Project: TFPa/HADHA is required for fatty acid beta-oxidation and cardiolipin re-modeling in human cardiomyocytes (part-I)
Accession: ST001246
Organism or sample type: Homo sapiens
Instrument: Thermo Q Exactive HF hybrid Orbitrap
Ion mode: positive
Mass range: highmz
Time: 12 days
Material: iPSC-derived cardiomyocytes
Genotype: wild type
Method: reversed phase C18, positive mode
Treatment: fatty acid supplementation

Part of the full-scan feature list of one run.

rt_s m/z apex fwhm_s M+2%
299 1533.575 9.2e4 3 -
299 1641.163 7.6e4 2 -
300 1502.014 3.9e5 3 -
300 1590.645 3.9e5 2 -
300 1569.607 3.2e5 7 -
300 1938.863 3.1e5 8 -
300 1546.584 2.7e5 3 -
300 1940.867 2.7e5 4 -
300 1557.618 2.3e5 3 -
300 1626.206 2.2e5 3 66
300 1947.890 1.9e5 6 -
300 1950.379 1.7e5 4 -
300 1583.614 1.5e5 3 -
300 1977.361 1.4e5 5 -
300 1568.466 1.4e5 2 -
300 1608.115 1.3e5 4 -
300 1203.328 1.1e5 3 -
300 1603.615 9.3e4 3 -
300 1481.134 7.3e4 2 -
300 1579.646 3.5e5 2 -
300 1915.853 1.2e5 5 98
300 1462.076 9.0e4 2 -
301 1960.386 2.4e5 4 -
301 1961.888 2.2e5 3 -
301 1971.893 1.7e5 2 -
301 1988.855 1.1e5 3 -
301 1906.347 1.1e5 4 -
301 1905.848 1.0e5 4 -
301 1640.164 9.6e4 2 -
301 1620.596 9.5e4 4 -
301 1582.607 2.9e5 5 -
301 1603.073 2.8e5 4 -
301 1953.872 2.7e5 3 -
301 1644.187 2.3e5 2 -
301 1939.871 2.2e5 5 -
301 1952.371 2.1e5 11 -
301 1594.613 2.0e5 3 -
301 1562.045 2.0e5 4 -
301 1929.352 1.9e5 4 -
301 1609.099 1.7e5 2 -
